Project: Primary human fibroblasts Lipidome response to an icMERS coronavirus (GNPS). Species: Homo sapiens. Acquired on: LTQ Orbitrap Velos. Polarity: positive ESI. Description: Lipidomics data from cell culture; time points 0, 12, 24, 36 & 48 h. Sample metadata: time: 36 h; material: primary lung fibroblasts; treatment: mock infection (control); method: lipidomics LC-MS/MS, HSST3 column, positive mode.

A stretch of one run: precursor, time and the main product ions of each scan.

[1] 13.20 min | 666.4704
```
- 90.063 / 168
- 121.065 / 166
- 122.068 / 88
- 131.070 / 83
- 133.086 / 1000
- 134.089 / 300
- 135.090 / 102
- 147.080 / 95
- 148.083 / 78
- 149.096 / 48
- 165.091 / 236
- 166.094 / 121
- 177.112 / 196
- 178.115 / 75
- 209.117 / 59
- 210.119 / 43
- 233.190 / 328
- 234.193 / 292
- 235.196 / 118
- 277.216 / 412
- 278.219 / 439
- 279.222 / 241
- 480.317 / 41
- 564.371 / 145
- 582.382 / 129
```

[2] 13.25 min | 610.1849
```
- 103.039 / 70
- 149.045 / 158
- 167.055 / 54
- 221.084 / 236
- 239.094 / 161
- 281.051 / 114
- 285.009 / 265
- 299.061 / 205
- 344.976 / 48
- 355.070 / 1000
- 400.984 / 104
- 415.036 / 96
- 418.995 / 75
```

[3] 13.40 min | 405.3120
```
- 155.168 / 52
- 169.101 / 322
- 170.144 / 1000
- 292.325 / 91
- 387.337 / 190
- 388.302 / 49
```

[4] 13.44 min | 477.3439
```
- 102.128 / 1000
- 289.023 / 49
- 421.117 / 308
```

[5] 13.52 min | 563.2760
```
- 221.201 / 47
- 229.236 / 57
- 281.244 / 52
- 351.312 / 62
- 363.109 / 47
- 375.330 / 82
- 377.232 / 69
- 386.260 / 56
- 387.283 / 53
- 388.351 / 45
- 389.360 / 67
- 391.324 / 69
- 405.442 / 60
- 431.524 / 45
- 433.385 / 82
- 447.349 / 47
- 451.316 / 77
- 461.484 / 94
- 469.451 / 69
- 478.413 / 45
- 487.486 / 115
- 489.430 / 76
- 501.441 / 100
- 503.387 / 370
- 504.531 / 120
- 505.572 / 222
- 507.423 / 47
- 519.388 / 62
- 527.630 / 206
- 531.444 / 250
- 533.515 / 71
- 544.548 / 150
- 545.580 / 1000
- 546.527 / 337
- 554.419 / 160
- 555.038 / 143
```

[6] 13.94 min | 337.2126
```
- 151.083 / 46
- 177.099 / 75
- 191.123 / 84
- 193.149 / 43
- 209.154 / 84
- 223.163 / 40
- 251.265 / 51
- 277.164 / 48
- 281.109 / 232
- 283.289 / 64
- 301.239 / 223
- 309.202 / 64
- 319.252 / 1000
```

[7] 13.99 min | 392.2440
```
- 306.199 / 312
- 307.185 / 1000
- 308.183 / 577
- 309.125 / 86
- 363.246 / 54
- 374.272 / 124
```

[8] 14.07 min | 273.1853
```
- 149.185 / 49
- 213.102 / 50
- 215.235 / 48
- 217.180 / 129
- 231.081 / 46
- 245.124 / 53
- 255.191 / 1000
- 256.116 / 77
```

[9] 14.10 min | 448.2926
```
- 95.085 / 56
- 133.086 / 341
- 141.094 / 43
- 177.112 / 82
- 210.149 / 94
- 227.200 / 1000
- 279.229 / 103
- 390.239 / 145
- 442.866 / 42
```

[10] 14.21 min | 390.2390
```
- 306.183 / 1000
- 307.144 / 201
- 362.262 / 61
```

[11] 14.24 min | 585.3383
```
- 216.105 / 501
- 298.213 / 76
- 371.242 / 1000
- 453.347 / 51
- 538.411 / 106
- 567.461 / 41
```

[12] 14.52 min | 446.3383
```
- 90.063 / 197
- 91.064 / 83
- 97.065 / 67
- 106.034 / 48
- 121.065 / 648
- 121.865 / 48
- 122.068 / 290
- 129.947 / 51
- 133.086 / 749
- 134.089 / 354
- 134.969 / 46
- 135.090 / 213
- 147.080 / 91
- 163.095 / 58
- 165.091 / 588
- 166.094 / 515
- 167.098 / 85
- 177.112 / 118
- 209.117 / 182
- 210.120 / 150
- 211.123 / 156
- 217.162 / 49
- 227.200 / 183
- 233.188 / 83
- 234.192 / 163
- 235.195 / 100
- 246.748 / 52
- 273.163 / 65
- 277.215 / 85
- 278.219 / 159
- 279.222 / 274
- 315.180 / 172
- 316.183 / 746
- 317.185 / 1000
- 395.348 / 61
- 429.315 / 86
```

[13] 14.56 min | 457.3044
```
- 341.358 / 40
- 383.285 / 48
- 397.229 / 79
- 399.295 / 1000
- 439.360 / 255
- 440.386 / 86
```

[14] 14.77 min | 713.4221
```
- 159.073 / 41
- 216.133 / 923
- 298.247 / 519
- 416.323 / 149
- 459.398 / 42
- 499.399 / 1000
- 500.174 / 58
- 538.451 / 102
- 581.494 / 562
```

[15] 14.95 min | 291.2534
```
- 89.103 / 109
- 133.065 / 198
- 151.100 / 1000
- 229.211 / 207
- 245.220 / 91
- 273.248 / 900
```

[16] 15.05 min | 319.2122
```
- 123.025 / 81
- 135.039 / 57
- 137.152 / 71
- 149.118 / 130
- 151.146 / 73
- 165.062 / 60
- 179.147 / 142
- 191.185 / 50
- 197.151 / 888
- 207.036 / 153
- 217.219 / 66
- 219.132 / 106
- 245.189 / 48
- 261.194 / 71
- 263.129 / 756
- 273.232 / 145
- 277.249 / 41
- 283.278 / 98
- 287.251 / 55
- 301.210 / 1000
- 302.273 / 67
```

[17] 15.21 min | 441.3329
```
- 245.183 / 66
- 257.158 / 88
- 267.179 / 74
- 269.251 / 110
- 281.285 / 83
- 283.240 / 140
- 295.260 / 59
- 296.146 / 68
- 297.244 / 65
- 309.241 / 391
- 311.152 / 96
- 321.356 / 62
- 323.247 / 61
- 325.378 / 58
- 329.350 / 61
- 339.306 / 80
- 341.409 / 77
- 349.292 / 67
- 357.306 / 75
- 365.340 / 80
- 367.273 / 234
- 369.297 / 59
- 379.293 / 60
- 381.285 / 408
- 382.250 / 69
- 383.328 / 105
- 391.915 / 251
- 394.696 / 130
- 396.769 / 106
- 400.226 / 200
- 405.402 / 255
- 406.462 / 84
- 409.400 / 152
- 423.369 / 1000
- 424.373 / 659
- 432.902 / 136
```

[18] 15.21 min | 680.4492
```
- 103.039 / 1000
- 104.042 / 179
- 105.043 / 81
- 121.065 / 58
- 133.086 / 47
- 147.065 / 67
- 165.091 / 73
- 166.094 / 46
- 233.189 / 106
- 234.193 / 82
- 277.216 / 155
- 278.219 / 124
- 279.222 / 71
- 495.279 / 46
- 578.351 / 61
```

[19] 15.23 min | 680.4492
```
- 191.055 / 71
- 209.084 / 54
- 234.139 / 57
- 235.086 / 317
- 236.094 / 163
- 237.186 / 66
- 277.197 / 240
- 278.217 / 243
- 279.146 / 214
- 280.127 / 98
- 281.113 / 41
- 321.243 / 147
- 322.293 / 172
- 323.223 / 133
- 324.253 / 52
- 367.307 / 45
- 368.246 / 43
- 549.421 / 95
- 550.395 / 265
- 551.390 / 228
- 577.446 / 96
- 578.450 / 86
- 594.612 / 55
- 595.547 / 42
- 662.471 / 634
- 663.545 / 1000
```

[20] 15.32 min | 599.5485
```
- 348.324 / 56
- 460.501 / 575
- 486.576 / 111
- 487.533 / 1000
```

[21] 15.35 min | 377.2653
```
- 345.282 / 1000
- 359.328 / 174
```

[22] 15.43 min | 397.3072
```
- 149.135 / 47
- 253.218 / 100
- 267.249 / 46
- 275.265 / 98
- 295.224 / 45
- 297.301 / 40
- 299.243 / 45
- 309.300 / 49
- 323.200 / 83
- 337.261 / 242
- 339.303 / 65
- 341.307 / 57
- 351.261 / 125
- 361.408 / 74
- 365.316 / 133
- 369.364 / 53
- 378.381 / 40
- 379.306 / 1000
- 380.324 / 156
- 397.311 / 342
```

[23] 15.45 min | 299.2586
```
- 154.128 / 61
- 199.101 / 117
- 201.119 / 92
- 211.182 / 58
- 215.114 / 71
- 217.195 / 45
- 221.039 / 57
- 225.181 / 92
- 239.187 / 118
- 240.002 / 43
- 241.132 / 90
- 253.237 / 94
- 256.226 / 42
- 257.187 / 170
- 263.212 / 180
- 264.296 / 140
- 271.283 / 371
- 279.134 / 43
- 281.192 / 1000
- 282.217 / 757
```

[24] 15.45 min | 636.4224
```
- 103.039 / 1000
- 104.042 / 209
- 105.043 / 82
- 121.065 / 78
- 147.065 / 85
- 147.080 / 42
- 165.091 / 82
- 166.094 / 51
- 233.190 / 92
- 234.193 / 78
- 235.196 / 41
- 277.216 / 138
- 278.219 / 136
- 279.223 / 96
```

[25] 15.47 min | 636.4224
```
- 165.031 / 51
- 191.028 / 40
- 209.133 / 46
- 235.102 / 183
- 236.074 / 118
- 237.080 / 74
- 277.199 / 153
- 278.222 / 197
- 279.139 / 196
- 280.147 / 66
- 281.211 / 61
- 321.253 / 89
- 322.231 / 100
- 323.302 / 132
- 324.228 / 49
- 505.519 / 42
- 506.341 / 194
- 507.327 / 396
- 618.500 / 132
- 619.452 / 1000
```

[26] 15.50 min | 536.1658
```
- 149.045 / 482
- 167.055 / 146
- 221.084 / 99
- 223.063 / 93
- 239.094 / 63
- 281.051 / 564
- 299.061 / 1000
- 326.965 / 41
- 341.017 / 73
- 344.976 / 208
- 359.028 / 148
- 415.036 / 459
```

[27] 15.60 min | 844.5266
```
- 227.205 / 1000
- 487.401 / 61
- 531.480 / 53
- 659.732 / 123
- 827.473 / 426
```

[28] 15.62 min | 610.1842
```
- 149.045 / 432
- 167.055 / 129
- 184.073 / 56
- 221.084 / 496
- 225.042 / 73
- 227.200 / 265
- 239.095 / 337
- 266.999 / 116
- 281.051 / 282
- 285.009 / 947
- 299.062 / 490
- 344.976 / 159
- 355.070 / 1000
- 359.028 / 41
- 400.984 / 227
- 415.036 / 78
- 418.995 / 165
```

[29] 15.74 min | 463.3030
```
- 370.853 / 168
- 376.380 / 105
- 403.412 / 51
- 405.353 / 1000
- 427.411 / 54
- 431.398 / 44
- 444.341 / 75
- 445.355 / 459
- 446.206 / 492
- 454.919 / 74
```

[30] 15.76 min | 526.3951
```
- 227.191 / 126
- 385.344 / 822
- 386.010 / 53
- 508.485 / 153
- 509.486 / 1000
```

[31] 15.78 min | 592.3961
```
- 191.151 / 50
- 209.172 / 78
- 210.177 / 58
- 211.109 / 49
- 235.212 / 188
- 236.132 / 102
- 237.116 / 106
- 277.286 / 125
- 278.221 / 134
- 279.203 / 195
- 280.252 / 87
- 281.273 / 45
- 321.363 / 83
- 322.325 / 100
- 323.283 / 111
- 461.304 / 117
- 462.318 / 378
- 463.308 / 609
- 574.522 / 172
- 575.503 / 1000
```

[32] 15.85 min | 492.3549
```
- 124.113 / 41
- 138.049 / 174
- 303.181 / 661
- 321.191 / 47
- 361.156 / 161
- 362.159 / 384
- 363.274 / 190
- 364.174 / 65
- 364.277 / 156
- 375.252 / 461
- 380.279 / 44
- 405.249 / 235
- 417.218 / 145
- 418.222 / 1000
- 474.284 / 120
```

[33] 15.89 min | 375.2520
```
- 259.144 / 51
- 274.167 / 88
- 291.194 / 974
- 318.181 / 81
- 375.251 / 1000
```

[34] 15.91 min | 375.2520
```
- 217.204 / 41
- 259.169 / 302
- 274.205 / 696
- 291.250 / 1000
- 292.221 / 80
- 317.262 / 153
- 318.238 / 225
- 331.321 / 65
- 357.304 / 85
```

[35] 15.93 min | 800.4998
```
- 227.171 / 1000
- 487.453 / 153
- 531.466 / 89
- 615.720 / 45
- 701.028 / 126
- 782.450 / 116
- 783.651 / 542
```

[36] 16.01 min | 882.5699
```
- 216.150 / 102
- 298.209 / 393
- 302.257 / 42
- 363.402 / 62
- 385.302 / 433
- 416.361 / 40
- 467.428 / 640
- 485.533 / 41
- 499.369 / 374
- 581.485 / 1000
- 585.535 / 174
- 599.624 / 47
- 668.669 / 581
- 699.552 / 487
- 750.662 / 948
- 795.708 / 42
- 864.815 / 114
- 865.714 / 264
```

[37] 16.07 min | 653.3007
```
- 541.233 / 169
- 579.306 / 123
- 581.314 / 57
- 597.317 / 1000
- 635.351 / 314
```

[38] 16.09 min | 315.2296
```
- 149.165 / 144
- 151.155 / 48
- 165.180 / 57
- 175.024 / 46
- 181.087 / 45
- 185.213 / 44
- 189.212 / 40
- 201.138 / 65
- 203.128 / 52
- 215.167 / 56
- 217.104 / 62
- 219.267 / 42
- 231.214 / 70
- 241.223 / 161
- 245.185 / 373
- 253.238 / 67
- 255.234 / 154
- 257.316 / 301
- 259.227 / 154
- 269.265 / 90
- 271.332 / 62
- 273.203 / 151
- 279.346 / 144
- 280.295 / 59
- 283.289 / 68
- 287.341 / 166
- 297.316 / 1000
- 298.316 / 216
- 307.866 / 45
```

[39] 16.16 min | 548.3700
```
- 103.039 / 961
- 104.042 / 228
- 105.043 / 109
- 120.966 / 331
- 121.064 / 101
- 122.068 / 43
- 147.065 / 69
- 164.008 / 527
- 165.091 / 153
- 166.094 / 81
- 209.116 / 64
- 233.190 / 53
- 234.194 / 42
- 235.117 / 45
- 277.216 / 116
- 278.219 / 134
- 279.222 / 120
- 385.273 / 488
- 407.255 / 552
- 419.220 / 60
- 505.232 / 1000
```

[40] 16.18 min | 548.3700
```
- 165.146 / 112
- 166.054 / 44
- 209.171 / 72
- 210.087 / 69
- 235.101 / 184
- 236.099 / 112
- 237.111 / 67
- 254.167 / 43
- 277.222 / 142
- 278.227 / 162
- 279.173 / 106
- 280.161 / 45
- 321.291 / 54
- 322.321 / 88
- 323.332 / 58
- 417.221 / 361
- 418.263 / 1000
- 419.248 / 630
- 505.280 / 525
- 529.458 / 40
- 530.424 / 580
- 531.400 / 649
```
